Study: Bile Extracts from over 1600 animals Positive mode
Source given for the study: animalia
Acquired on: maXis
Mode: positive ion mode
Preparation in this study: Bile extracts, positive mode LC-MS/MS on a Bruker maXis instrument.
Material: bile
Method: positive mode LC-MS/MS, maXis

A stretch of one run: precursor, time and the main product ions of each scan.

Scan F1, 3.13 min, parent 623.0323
```
393.973/214
413.975/204
415.975/214
455.984/211
475.991/300
477.990/311
540.007/1000
540.999/113
558.018/365
623.033/928
```

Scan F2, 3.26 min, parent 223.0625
```
167.061/629
169.033/918
189.097/496
207.023/1000
209.012/607
```

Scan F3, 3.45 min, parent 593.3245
```
194.118/14
243.087/13
467.326/14
468.310/269
469.314/58
470.317/18
593.325/1000
```

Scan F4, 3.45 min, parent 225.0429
```
156.066/15
169.035/41
191.002/24
192.003/24
192.986/15
207.036/88
208.016/25
209.009/51
210.014/16
225.042/1000
```

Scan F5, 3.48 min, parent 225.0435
```
98.100/27
123.047/27
149.023/43
163.112/27
164.041/28
169.034/42
207.031/151
208.033/43
209.013/73
225.042/1000
```

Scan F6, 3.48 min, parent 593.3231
```
239.084/71
333.036/49
363.103/60
409.133/53
449.209/58
468.250/53
468.306/239
469.312/90
470.215/53
593.328/1000
```

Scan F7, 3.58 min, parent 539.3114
```
147.079/52
180.031/47
183.115/57
273.175/42
330.141/41
392.109/44
397.169/41
414.297/321
415.297/92
539.312/1000
```

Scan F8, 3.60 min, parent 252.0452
```
191.012/79
194.989/110
227.035/733
228.026/115
230.017/66
231.011/1000
231.994/72
232.995/87
249.021/99
250.029/71
```

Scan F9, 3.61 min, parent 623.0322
```
331.952/152
393.969/231
413.977/176
415.970/165
455.986/190
475.995/276
477.989/366
540.006/1000
558.017/369
623.033/779
```

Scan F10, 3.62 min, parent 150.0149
```
105.034/910
111.087/479
115.008/722
122.017/1000
141.027/743
```

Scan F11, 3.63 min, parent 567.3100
```
148.002/60
168.106/73
305.023/74
442.241/69
442.298/340
443.294/95
518.971/73
565.251/128
565.283/119
567.307/1000
```

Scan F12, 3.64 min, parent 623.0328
```
331.949/107
393.970/228
413.977/171
415.974/155
455.986/210
475.993/243
477.990/375
540.007/1000
558.018/340
623.032/822
```

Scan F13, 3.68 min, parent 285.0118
```
247.012/52
250.968/50
266.997/101
268.980/1000
269.975/364
270.956/107
270.978/182
274.945/56
285.008/479
```

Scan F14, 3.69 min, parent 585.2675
```
190.055/24
204.071/50
208.062/23
217.155/59
244.103/99
342.180/30
460.245/402
461.255/119
462.254/37
585.268/1000
```

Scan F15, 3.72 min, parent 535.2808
```
126.024/29
175.150/29
194.118/30
199.150/29
208.060/19
217.159/59
409.281/23
410.268/292
411.271/75
535.282/1000
```

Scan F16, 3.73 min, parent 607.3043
```
126.022/38
165.093/51
217.160/66
482.181/46
482.288/217
483.299/84
484.298/31
566.197/63
584.217/95
607.306/1000
```

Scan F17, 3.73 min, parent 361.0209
```
133.103/47
301.121/69
326.964/104
328.954/65
329.949/47
344.975/1000
345.979/273
346.964/331
347.966/72
348.954/59
```

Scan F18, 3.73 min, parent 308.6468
```
181.976/234
184.008/258
199.962/244
199.990/1000
217.998/156
282.126/299
297.119/266
297.141/283
305.128/696
306.132/261
```

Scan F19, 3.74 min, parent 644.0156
```
484.237/70
500.216/76
520.269/114
554.125/81
554.251/1000
555.241/231
556.203/99
556.263/88
572.249/88
642.193/93
```

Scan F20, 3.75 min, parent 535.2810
```
148.006/44
199.146/53
217.160/74
410.270/354
411.271/121
484.237/61
502.249/46
520.255/169
521.260/44
535.282/1000
```

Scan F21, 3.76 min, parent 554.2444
```
500.226/58
513.277/34
518.230/93
519.224/38
520.227/30
536.237/178
537.247/97
538.238/28
552.227/25
554.246/1000
```

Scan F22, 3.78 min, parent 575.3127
```
233.134/17
234.146/13
449.313/27
450.300/260
451.302/66
452.300/13
520.244/18
538.260/19
556.272/15
575.314/1000
```

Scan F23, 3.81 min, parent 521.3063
```
175.151/24
180.139/40
199.151/35
395.309/29
396.285/366
397.288/85
398.294/28
464.266/35
501.207/23
521.303/1000
```

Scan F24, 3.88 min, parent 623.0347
```
331.955/116
393.971/205
413.975/202
415.970/158
455.988/201
475.992/258
477.988/413
540.007/1000
558.018/350
623.034/818
```

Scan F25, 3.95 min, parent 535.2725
```
319.240/110
337.250/334
338.255/91
462.265/1000
463.267/327
464.265/94
480.277/85
500.210/250
501.221/92
518.224/189
```

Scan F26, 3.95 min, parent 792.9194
```
337.252/208
462.266/1000
463.270/313
464.266/112
480.276/382
481.280/128
498.287/160
500.214/116
518.224/58
554.248/67
```

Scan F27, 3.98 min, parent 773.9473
```
337.252/214
462.266/1000
463.270/296
464.273/133
480.276/636
481.281/185
482.279/66
498.288/260
499.291/63
516.298/76
```

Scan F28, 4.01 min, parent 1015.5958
```
337.251/110
462.267/496
463.269/143
464.280/1000
465.284/329
466.282/102
480.275/272
481.281/75
482.290/166
498.289/140
```

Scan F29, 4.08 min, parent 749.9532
```
464.281/1000
465.284/301
466.281/92
482.291/116
```

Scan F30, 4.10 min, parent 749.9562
```
464.281/1000
465.284/316
466.283/86
482.292/115
483.294/42
```

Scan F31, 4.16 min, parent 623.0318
```
331.951/147
393.971/265
413.977/170
415.973/143
455.988/214
475.990/188
477.987/409
540.006/1000
558.014/326
623.029/934
```

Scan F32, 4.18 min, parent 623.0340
```
393.970/248
413.976/158
415.970/149
455.985/177
475.993/281
477.991/462
540.005/981
541.006/129
558.017/352
623.031/1000
```

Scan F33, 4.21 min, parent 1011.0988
```
462.266/122
464.281/1000
465.283/273
466.281/106
480.276/104
482.293/387
483.300/126
500.303/155
522.283/679
523.290/211
```

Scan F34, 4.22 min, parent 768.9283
```
208.062/41
464.280/1000
465.285/304
466.284/114
482.289/83
502.233/98
```

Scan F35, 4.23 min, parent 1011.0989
```
462.264/79
464.281/1000
465.286/359
466.286/88
480.278/104
482.290/423
483.292/118
500.302/167
522.284/710
523.288/204
```

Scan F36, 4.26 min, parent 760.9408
```
339.267/63
464.282/1000
465.283/302
466.277/105
482.292/171
486.263/245
487.266/103
504.274/245
522.283/566
523.288/173
```

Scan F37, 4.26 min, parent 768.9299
```
201.164/56
339.275/57
464.185/53
464.280/1000
465.280/329
466.285/98
482.290/74
502.232/79
```

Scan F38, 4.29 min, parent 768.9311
```
288.126/43
339.271/72
464.283/1000
465.282/408
466.275/79
482.285/81
502.225/96
520.241/44
522.281/57
```

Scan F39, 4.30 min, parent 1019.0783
```
462.271/77
464.282/1000
465.286/285
466.282/78
482.289/352
483.292/88
498.284/80
500.304/140
522.288/170
1001.526/52
```

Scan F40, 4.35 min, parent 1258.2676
```
464.280/1000
465.286/316
482.293/778
483.292/190
500.303/511
522.285/639
523.288/165
999.607/578
1000.615/313
1021.588/188
```

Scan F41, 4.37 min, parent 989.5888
```
462.271/54
464.282/1000
465.285/281
466.281/97
478.262/394
479.261/130
482.293/402
483.294/99
500.304/163
501.299/75
```

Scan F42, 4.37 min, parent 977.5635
```
126.024/53
339.267/52
353.246/97
464.280/963
465.284/290
466.285/100
478.260/1000
479.263/297
480.262/90
482.284/85
```

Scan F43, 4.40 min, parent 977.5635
```
335.235/76
353.247/135
460.255/71
464.280/949
465.283/268
466.286/78
478.262/1000
479.262/296
480.267/85
482.295/76
```

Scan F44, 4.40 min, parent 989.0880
```
464.281/1000
465.283/281
466.282/55
478.260/536
479.265/188
480.266/50
482.294/383
483.296/142
500.301/145
501.307/50
```

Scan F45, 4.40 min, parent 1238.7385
```
464.281/1000
465.285/288
466.279/112
478.257/219
482.292/855
483.297/234
500.303/447
501.310/144
999.607/427
1000.605/240
```

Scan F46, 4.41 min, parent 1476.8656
```
464.282/1000
465.285/259
478.261/210
482.290/774
483.297/222
500.303/387
501.307/146
999.605/362
1000.607/189
1001.602/98
```

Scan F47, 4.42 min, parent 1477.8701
```
464.282/1000
465.285/254
478.261/215
482.291/744
483.296/215
500.302/487
501.306/111
999.608/371
1000.610/211
1001.608/104
```

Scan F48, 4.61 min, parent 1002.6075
```
464.282/1000
465.285/315
466.282/95
482.292/142
483.295/44
```

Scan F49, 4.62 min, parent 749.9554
```
464.282/1000
465.286/293
466.284/83
482.292/107
```

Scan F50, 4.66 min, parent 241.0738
```
107.084/71
126.023/173
133.104/105
199.148/70
207.029/65
209.011/57
225.042/1000
226.043/310
227.023/369
228.024/90
```

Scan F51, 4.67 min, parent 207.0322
```
149.025/137
151.023/178
163.061/150
169.035/1000
171.018/195
191.002/952
192.003/257
196.978/173
198.987/170
207.033/731
```

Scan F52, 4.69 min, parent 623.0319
```
331.954/120
393.969/225
413.976/154
415.970/134
455.986/211
475.993/273
477.989/432
540.005/1000
558.017/372
623.032/873
```

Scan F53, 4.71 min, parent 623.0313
```
331.954/145
393.970/271
413.976/185
415.973/178
455.987/229
475.993/272
477.988/398
540.005/915
558.017/345
623.032/1000
```

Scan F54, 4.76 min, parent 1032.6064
```
399.327/49
417.334/67
464.280/1000
465.283/341
466.275/85
478.262/57
482.293/231
483.297/49
500.307/69
522.283/82
```

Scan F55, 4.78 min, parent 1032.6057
```
399.326/58
464.281/1000
465.283/240
466.282/79
478.258/73
482.293/203
483.298/75
497.292/54
500.301/81
522.291/64
```

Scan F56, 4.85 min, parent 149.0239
```
109.013/34
111.029/35
111.047/90
121.030/846
122.039/103
149.025/1000
```

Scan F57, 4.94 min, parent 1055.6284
```
464.280/548
465.285/178
482.294/127
502.295/874
503.301/244
504.310/111
520.309/1000
521.313/369
522.318/340
538.320/331
```

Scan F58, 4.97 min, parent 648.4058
```
110.072/1000
111.076/186
156.072/187
221.105/247
235.116/351
253.124/377
268.226/186
533.343/161
551.360/123
648.408/243
```

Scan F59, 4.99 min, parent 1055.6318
```
464.279/133
502.298/880
503.299/274
504.300/74
520.306/1000
521.311/301
522.308/87
538.317/276
539.318/76
556.328/68
```

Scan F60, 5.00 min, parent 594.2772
```
162.024/16
199.990/25
558.183/13
558.265/92
559.264/28
571.267/17
576.273/187
577.272/62
578.267/36
594.276/1000
```
